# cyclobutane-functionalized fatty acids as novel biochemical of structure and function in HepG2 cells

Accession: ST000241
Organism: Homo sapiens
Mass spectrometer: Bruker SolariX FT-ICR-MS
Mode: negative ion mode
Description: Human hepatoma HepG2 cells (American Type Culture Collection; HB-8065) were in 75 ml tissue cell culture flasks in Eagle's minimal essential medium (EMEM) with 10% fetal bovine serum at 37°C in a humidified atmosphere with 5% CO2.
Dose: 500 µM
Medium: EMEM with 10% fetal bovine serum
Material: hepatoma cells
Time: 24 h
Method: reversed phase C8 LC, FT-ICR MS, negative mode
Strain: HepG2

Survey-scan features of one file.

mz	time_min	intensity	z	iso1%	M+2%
713.498	26.16	2.2e5	-	-	-
794.542	26.17	1.9e5	-	-	-
1554.003	26.17	1.7e5	-	-	-
1548.027	26.19	1.7e5	-	-	-
1524.026	26.19	1.5e5	1	81	-
1561.025	26.20	1.9e5	-	-	-
1018.672	26.20	1.5e5	1	85	-
1581.011	26.20	1.4e5	-	-	-
834.506	26.22	4.0e5	-	-	-
1469.042	26.22	3.1e5	-	-	-
1498.010	26.22	2.6e5	-	-	-
829.514	26.22	2.0e5	-	-	-
723.481	26.22	1.5e5	-	-	-
766.521	26.23	2.3e7	1	48	12
255.523	26.23	1.4e6	3	43	-
383.265	26.23	1.9e5	-	-	-
249.198	26.23	1.8e5	-	-	-
153.316	26.23	1.5e5	-	-	-
383.278	26.25	3.4e5	2	45	-
1481.984	26.25	2.8e5	-	-	-
992.659	26.25	1.4e5	-	-	-
1534.017	26.26	1.5e6	1	88	48
1507.998	26.26	5.8e5	1	125	89
1470.046	26.26	3.7e5	1	50	-
835.509	26.26	2.6e5	-	-	-
1495.997	26.26	1.9e5	1	98	-
714.493	26.28	1.3e6	1	44	-
699.483	26.28	2.0e5	1	36	-
766.465	26.28	1.5e5	-	-	-
247.522	26.28	1.3e5	-	-	-
740.482	26.29	2.2e5	-	-	-
246.851	26.31	4.3e5	-	-	-
1483.999	26.31	3.1e5	-	-	-
725.498	26.31	2.0e5	-	-	-
1482.987	26.31	1.9e5	-	-	-
1499.015	26.31	1.9e5	-	-	-
1522.016	26.32	1.7e5	-	-	-
1387.014	26.34	1.4e5	1	113	-
816.535	26.35	3.9e5	1	67	-
689.522	26.35	2.9e5	1	49	47
